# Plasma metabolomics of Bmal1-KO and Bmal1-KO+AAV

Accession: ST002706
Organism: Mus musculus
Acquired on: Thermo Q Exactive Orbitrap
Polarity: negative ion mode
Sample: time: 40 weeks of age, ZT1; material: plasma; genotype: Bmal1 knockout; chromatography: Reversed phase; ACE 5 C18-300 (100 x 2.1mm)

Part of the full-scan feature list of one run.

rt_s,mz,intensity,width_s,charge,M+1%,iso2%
145,202.964,9.5e4,3,-,-,-
145,147.030,7.7e5,4,1,6,-
145,247.073,3.6e5,2,1,10,-
145,297.056,1.3e5,2,-,-,-
145,270.059,1.3e5,3,-,-,-
145,265.030,2.0e5,3,-,-,-
146,120.038,3.1e5,4,-,-,-
146,77.054,2.3e5,3,-,-,-
146,103.148,1.1e5,1,-,-,-
146,305.018,9.8e4,3,-,-,-
146,261.052,6.8e5,3,-,-,-
146,102.930,1.1e5,2,-,-,-
146,103.149,1.0e5,2,-,-,-
146,142.051,2.0e5,5,-,-,-
146,249.007,7.0e5,7,1,9,-
147,201.996,1.1e5,8,-,-,-
147,139.001,2.1e5,6,-,-,-
147,221.006,1.2e5,4,-,-,-
147,236.968,1.1e5,6,-,-,-
147,288.965,2.8e5,3,-,-,-
147,294.973,1.4e5,4,-,-,-
147,280.013,9.3e4,4,-,-,-
148,391.019,2.3e5,3,1,20,-
148,279.009,8.5e5,5,-,-,-
148,397.036,5.3e5,4,1,16,-
148,259.002,2.6e5,3,-,-,-
148,287.957,1.6e5,3,-,-,-
148,310.947,1.3e5,4,-,-,-
148,318.997,1.0e5,4,-,-,-
148,273.003,2.9e5,4,-,-,-
148,188.002,1.0e5,3,-,-,-
148,413.002,9.7e4,3,-,-,-
149,300.991,3.6e5,5,-,-,-
149,216.943,1.4e5,5,-,-,-
149,228.996,9.3e4,4,-,-,-
149,200.972,1.5e5,5,-,-,-
149,377.040,9.6e4,5,-,-,-
149,174.977,2.7e5,8,-,-,-
149,245.024,1.6e5,6,1,8,-
150,383.057,1.2e5,2,1,10,-
150,176.974,1.1e5,8,-,-,-
150,229.033,1.1e5,9,-,-,-
150,274.986,1.1e5,4,-,-,-
151,265.030,2.8e5,3,1,10,-
151,206.988,2.4e5,9,-,-,-
151,299.063,1.1e5,3,-,-,-
151,291.039,1.5e5,3,1,12,-
151,89.991,9.4e4,37,-,-,-
152,231.045,1.7e5,3,-,-,-
152,160.842,1.4e5,1,-,-,-
152,297.056,2.0e5,3,1,11,-
152,162.839,1.3e5,2,-,-,-
152,232.997,2.7e5,5,1,8,-
152,215.073,2.4e5,4,-,-,-
153,160.998,4.4e5,4,1,6,33
153,172.031,1.9e5,5,1,20,-
153,202.964,1.5e5,4,-,-,-
153,124.040,2.7e5,3,1,7,-
153,188.017,2.2e5,3,1,6,-
153,239.014,2.6e5,3,1,8,-
154,146.938,1.7e5,4,-,-,-
154,190.928,1.5e5,3,-,-,-
154,96.969,1.5e5,4,-,-,-
154,283.103,1.2e5,3,-,-,-
154,215.053,7.5e5,3,1,7,2
154,201.038,1.7e5,2,-,-,-
155,147.066,3.9e5,5,1,8,-
155,256.116,1.4e5,3,1,11,-
155,201.124,1.1e5,2,1,12,-
155,208.137,2.8e5,2,1,7,-
155,190.018,3.4e5,3,-,-,-
155,557.391,1.9e5,2,1,30,-
155,102.056,1.4e5,3,-,-,-
155,139.144,1.3e5,2,-,-,-
155,472.302,1.0e5,2,1,23,-
156,145.062,2.3e5,4,1,6,-
156,155.046,1.8e5,3,1,7,-
156,160.061,1.5e5,5,-,-,-
156,188.046,1.9e5,6,-,-,-
156,144.066,1.4e5,5,-,-,-
157,445.187,9.8e4,5,-,-,-
157,260.045,4.4e5,9,1,10,-
157,180.973,2.4e5,57,-,-,-
157,220.939,2.2e5,10,-,-,-
157,244.067,2.0e5,9,1,18,11
157,162.077,1.6e5,5,-,-,-
157,491.193,1.5e5,6,1,24,-
157,253.044,1.3e5,4,1,10,-
157,462.240,6.3e5,7,-,-,-
157,266.062,4.6e5,8,1,11,-
157,576.282,3.1e5,5,1,34,7
157,361.106,2.5e5,6,-,-,-
157,553.349,1.3e5,5,1,27,-
157,136.107,5.6e5,5,-,-,-
157,283.163,4.8e5,5,1,13,-
157,204.095,1.5e5,8,-,-,-
157,351.151,1.4e5,6,1,15,-
157,345.134,1.1e5,6,1,14,-
157,329.156,9.9e4,5,1,26,-
157,226.075,9.6e4,6,-,-,-
157,300.083,9.2e4,4,1,18,-
158,96.969,1.4e5,2,-,-,-
158,328.032,9.8e4,9,-,-,-
158,276.017,3.0e5,10,-,-,-
158,377.150,2.5e5,8,1,16,-
158,178.996,1.8e5,5,-,-,-
158,463.243,1.3e5,6,1,19,-
159,219.989,1.4e5,3,1,4,-
159,334.049,1.2e5,9,-,-,-
159,113.024,6.9e5,6,1,5,-
159,102.956,5.3e5,1,-,-,-
159,343.994,5.3e5,1,1,13,-
159,217.029,5.1e5,1,-,-,-
159,225.061,4.9e5,1,1,7,-
159,310.150,4.9e5,1,1,12,-
159,128.035,3.4e5,1,-,-,-
159,143.035,2.3e5,1,1,3,-
159,92.927,2.1e5,1,-,-,-
159,119.035,1.9e5,1,1,8,-
159,104.954,1.8e5,2,-,-,-
159,94.925,1.7e5,1,-,-,-
159,269.087,1.5e5,1,-,-,-
159,174.977,1.4e5,1,-,-,-
159,214.048,9.6e4,7,-,-,-
159,71.013,1.0e5,1,-,-,-
160,128.072,1.5e5,8,-,-,-
160,142.051,1.5e5,5,1,6,-
160,173.009,5.9e5,4,1,6,2
160,242.101,1.3e5,13,1,15,-
161,144.030,1.7e5,4,-,-,-
161,129.019,4.5e5,6,1,6,-
162,257.028,1.2e5,4,1,13,-
162,174.017,9.2e4,4,-,-,-
163,174.077,2.0e5,6,1,10,-
166,215.053,1.2e5,6,-,-,-
166,96.969,1.5e5,24,-,-,-
168,164.058,2.7e5,5,1,6,-
168,171.041,3.2e5,4,1,7,-
168,255.989,2.7e5,4,1,8,-
169,300.015,1.6e5,5,-,-,-
169,190.072,1.1e5,4,1,10,-
170,90.027,2.4e5,13,-,-,-
171,128.072,9.8e4,4,-,-,-
171,155.082,9.6e4,4,-,-,-
172,158.925,2.9e5,6,-,-,-
173,224.999,1.2e5,18,1,8,-
173,202.108,3.8e5,6,1,11,-
174,201.038,2.9e5,11,-,-,-
174,360.127,2.0e5,6,1,16,4
174,174.002,1.1e5,12,-,-,-
176,137.035,3.6e5,4,1,7,-
176,194.049,1.9e5,5,-,-,-
177,222.044,1.5e5,4,-,-,-
178,147.066,2.4e5,5,1,7,-
181,90.027,2.4e5,4,-,-,-
182,331.078,1.3e5,4,1,18,-
183,357.055,7.9e5,5,-,-,-
183,379.037,4.6e5,5,-,-,-
183,90.027,2.5e5,2,-,-,-
183,200.056,2.0e5,4,1,11,-
183,411.115,1.8e5,3,1,21,-
183,347.109,1.6e5,5,1,17,-
183,306.057,1.5e5,4,-,-,-
183,319.077,1.0e5,4,-,-,-
183,111.020,4.9e5,5,1,5,-
183,167.046,2.7e5,4,1,10,-
183,110.024,9.4e4,5,-,-,-
184,358.059,1.1e5,5,-,-,-
185,359.109,1.6e5,5,-,-,-
186,320.092,1.6e5,5,1,15,5
186,204.124,1.2e5,6,1,12,-
188,90.027,2.2e5,20,-,-,-
189,353.048,5.9e5,5,1,15,4
190,227.078,1.0e5,4,-,-,-
191,202.108,6.7e5,6,1,11,-
192,130.087,6.0e5,7,1,6,-
192,360.127,2.8e5,6,-,-,-
192,118.992,1.0e5,9,-,-,-
192,189.088,1.6e5,5,1,8,-
193,138.019,7.5e5,5,1,6,-
193,206.007,1.7e5,5,1,8,-
193,162.982,1.2e5,9,-,-,-
193,229.032,1.4e5,5,1,10,-
193,251.015,1.1e5,8,1,8,-
194,227.053,1.7e5,10,1,9,-
194,167.035,3.9e5,5,1,9,-
195,183.027,4.9e5,11,-,-,-
199,238.094,1.0e5,5,1,15,-
200,96.969,1.4e5,29,-,-,-
201,147.066,3.7e5,5,1,7,-
201,150.983,1.1e5,50,-,-,-
201,215.054,9.6e4,6,1,7,-
202,257.089,1.7e5,4,1,9,-
204,158.978,3.2e5,50,-,-,-
204,146.938,2.6e5,49,-,-,-
204,180.052,1.1e5,5,1,7,-
204,172.061,1.5e5,5,-,-,-
204,242.943,1.1e5,47,-,-,-
207,190.928,2.6e5,48,-,-,-
207,174.077,2.3e5,5,-,-,-
207,265.092,4.5e5,5,1,11,2
208,248.960,1.2e5,57,-,-,-
209,90.027,2.2e5,9,-,-,-
210,157.012,7.1e5,58,1,5,-
210,201.038,4.7e5,2,1,6,-
210,174.002,1.7e5,3,-,-,-
210,224.999,1.5e5,24,-,-,-
210,146.983,1.1e5,27,-,-,-
211,292.080,2.4e5,2,1,14,-
211,125.035,9.9e4,5,-,-,-
212,316.041,3.9e5,11,-,-,-
212,265.044,2.7e5,9,1,11,-
212,236.079,1.3e5,5,-,-,-
212,359.098,3.9e5,6,-,-,-
212,197.031,2.0e5,5,1,7,-
212,167.021,2.3e5,3,-,-,-
212,96.969,1.5e5,1,-,-,-
212,343.122,1.4e5,5,1,17,-
212,215.032,5.0e5,1,-,-,-
212,279.038,4.8e5,1,-,-,-
212,243.061,4.2e5,1,1,8,-
212,117.019,3.4e5,6,-,-,-
212,254.074,2.8e5,9,-,-,-
212,360.129,2.8e5,1,-,-,-
212,343.994,2.7e5,1,1,13,-
212,424.136,2.0e5,2,1,25,-
212,217.029,1.5e5,1,-,-,-
212,281.035,1.5e5,1,-,-,-
212,188.002,1.1e5,1,-,-,-
212,289.067,1.0e5,1,-,-,-
212,189.040,1.0e5,1,-,-,-
212,441.080,9.8e4,6,-,-,-
213,342.119,8.4e5,4,-,-,-
213,245.114,5.4e5,4,1,11,-
213,252.087,1.8e5,4,1,15,-
213,202.108,4.3e5,6,-,-,-
213,179.021,3.8e5,4,-,-,-
213,179.812,1.1e5,2,-,-,-
213,477.109,9.8e4,6,1,29,-
214,586.177,3.8e5,5,1,31,7
214,405.102,3.1e5,7,-,-,-
214,163.040,3.0e5,5,-,-,-
214,367.160,1.6e5,3,1,16,-
214,216.043,1.5e5,5,-,-,-
214,119.050,1.2e5,5,-,-,-
214,399.096,5.5e5,6,1,23,10
214,162.023,4.2e5,5,1,11,5
214,150.056,3.4e5,5,-,-,-
214,276.054,1.1e5,7,-,-,-
214,185.083,9.6e4,5,-,-,-
214,580.160,9.2e4,4,-,-,-
214,196.061,5.5e5,5,-,-,-
214,237.091,4.3e5,4,-,-,-
214,212.056,3.7e5,5,-,-,-
214,242.067,1.8e5,5,-,-,-
214,390.145,1.7e5,6,-,-,-
214,293.143,1.5e5,6,-,-,-
214,148.040,9.4e4,4,-,-,-
214,226.072,2.3e5,6,-,-,-
214,202.048,1.5e5,9,-,-,-
214,294.047,1.1e5,9,-,-,-
215,310.024,2.6e5,9,-,-,-
215,445.092,1.6e5,5,-,-,-
215,206.049,1.6e5,4,-,-,-
215,180.318,1.5e5,3,-,-,-
215,451.110,1.8e5,7,-,-,-
215,110.970,2.0e5,12,-,-,-
215,89.991,9.5e4,23,-,-,-
216,200.965,3.3e5,18,-,-,-
216,160.007,3.5e5,4,1,7,6
216,172.061,3.8e5,5,1,7,-
216,292.085,1.3e5,4,-,-,-
216,325.996,1.4e5,9,-,-,-
217,264.027,2.0e5,9,-,-,-
218,263.023,6.5e5,4,-,-,-
218,102.019,1.7e5,5,-,-,-
218,96.960,1.6e5,150,-,-,-
219,238.986,1.3e5,3,1,8,-
220,213.038,1.7e5,5,1,8,-
220,292.080,1.9e5,4,1,17,-
220,257.064,1.2e5,3,-,-,-
221,201.038,3.3e5,5,-,-,-
221,174.002,1.3e5,13,1,3,-
221,224.999,1.2e5,46,1,7,-
221,146.983,9.4e4,56,-,-,-
222,90.027,2.1e5,38,-,-,-
222,297.119,2.3e5,6,1,14,-
224,317.087,2.2e5,5,-,-,-
225,144.066,1.9e5,7,1,7,-
226,190.928,2.9e5,159,-,-,-
226,146.938,2.9e5,161,-,-,-
229,160.061,2.4e5,5,1,8,-
233,326.110,1.8e5,6,1,14,5
236,188.986,2.7e5,7,1,8,6
237,147.066,9.2e4,11,-,-,-
238,127.040,1.2e5,8,-,-,-
242,279.995,5.4e5,6,-,-,-
242,117.056,1.9e5,6,1,6,-
242,396.093,1.7e5,6,1,19,5
242,222.096,1.0e5,5,1,14,-
243,219.077,1.2e5,6,1,15,-
243,213.038,3.0e5,10,1,9,2
246,144.066,2.0e5,6,-,-,-
247,142.051,3.8e5,6,1,7,-
251,143.035,1.2e5,7,1,7,-
252,202.119,1.0e5,6,1,8,-
256,317.051,1.2e5,6,1,17,-
258,396.093,1.4e5,6,-,-,-
260,90.027,1.8e5,5,-,-,-
261,215.032,9.8e4,1,-,-,-
262,185.043,4.1e5,6,-,-,-
262,229.069,9.9e4,6,1,11,-
264,260.023,3.7e5,7,1,11,-
275,202.025,2.3e5,7,1,6,32
275,229.044,1.2e5,6,1,6,-
276,311.122,3.8e5,6,1,14,-
276,280.041,2.5e5,7,1,10,3
276,74.024,2.1e5,7,-,-,-
276,274.024,1.2e5,8,1,10,-
278,256.080,4.2e5,9,-,-,-
278,96.969,1.5e5,185,-,-,-
278,297.119,1.4e5,6,1,15,-
279,238.021,1.2e5,6,1,7,10
281,201.038,4.2e5,11,1,8,1
281,144.103,2.8e5,9,-,-,-
282,248.114,2.0e5,9,-,-,-
282,204.124,1.2e5,10,1,11,-
282,127.001,1.6e5,11,1,4,-
282,207.931,1.3e5,160,-,-,-
282,178.978,3.9e5,162,-,-,-
282,188.093,2.9e5,10,-,-,-
282,316.101,1.9e5,10,-,-,-
282,382.098,9.8e4,10,-,-,-
284,90.027,1.8e5,67,-,-,-
287,274.076,3.4e5,7,1,18,-
287,210.038,2.0e5,7,1,8,-
288,317.098,6.1e5,8,1,15,-
288,111.020,1.1e5,8,-,-,-
288,228.071,3.0e5,7,1,15,1
289,263.044,4.5e5,7,1,10,31
290,341.060,1.3e5,7,-,-,-
296,158.978,3.5e5,161,-,-,-
296,198.936,1.6e5,161,-,-,-
296,150.983,1.2e5,161,-,-,-
302,87.045,1.4e5,5,1,5,-
302,199.022,2.8e5,6,-,-,-
302,221.004,1.3e5,6,1,7,-
302,174.002,1.2e5,21,-,-,-
303,153.017,1.4e5,6,1,7,-
312,127.040,1.1e5,7,-,-,-
316,185.043,6.3e5,7,1,8,2
316,229.069,1.5e5,7,-,-,-
316,257.100,1.1e5,5,1,12,-
319,197.056,1.6e5,7,1,10,-
341,185.043,2.6e5,7,1,7,-
346,235.082,2.1e5,7,-,-,-
353,138.056,1.2e5,5,1,9,-
357,286.093,1.9e5,3,1,14,-
358,185.043,5.3e5,5,1,7,1
358,145.050,1.5e5,6,1,8,-
359,232.028,9.4e4,3,1,10,-
359,218.997,4.4e5,5,1,8,4
360,273.145,1.4e5,3,1,12,-
361,188.093,4.1e5,4,1,10,1
363,267.095,1.5e5,3,1,12,-
363,245.114,8.5e5,3,1,11,2
363,267.073,3.3e5,3,1,10,-
363,242.943,1.2e5,158,-,-,-
363,268.049,1.1e5,3,1,11,-
364,188.986,2.5e5,5,1,7,4
364,248.960,1.6e5,101,-,-,-
366,234.040,1.1e5,5,1,18,-
366,129.019,1.1e5,7,1,7,-
366,248.005,9.2e4,4,1,12,11
367,324.072,8.7e5,3,1,16,3
367,204.981,3.7e5,7,-,-,-
367,180.973,2.7e5,158,1,5,1
367,392.059,1.0e5,3,1,18,-
367,149.028,9.3e4,3,-,-,-
370,303.083,1.1e5,3,1,11,-
370,257.078,2.1e5,3,1,12,2
370,208.064,1.3e5,3,-,-,-
371,375.140,1.2e5,2,1,20,-
371,229.069,4.1e5,5,-,-,-
371,218.997,1.7e5,4,1,9,4
371,247.013,1.2e5,4,1,12,-
371,338.091,9.4e4,2,1,16,-
372,253.030,3.6e5,5,1,8,1
372,283.068,3.4e5,2,1,13,1
372,175.014,2.4e5,4,-,-,-
372,202.033,2.0e5,5,1,8,-
372,71.049,1.4e5,4,1,3,-
372,265.085,9.6e4,3,1,11,-
372,87.045,4.8e5,4,1,4,-
373,316.083,9.3e4,3,1,17,-
373,328.045,5.9e5,3,1,11,2
374,244.026,4.7e5,3,1,7,4
374,188.093,3.2e5,3,1,9,-
374,326.051,3.1e5,3,1,15,-
376,199.022,1.0e5,8,-,-,-
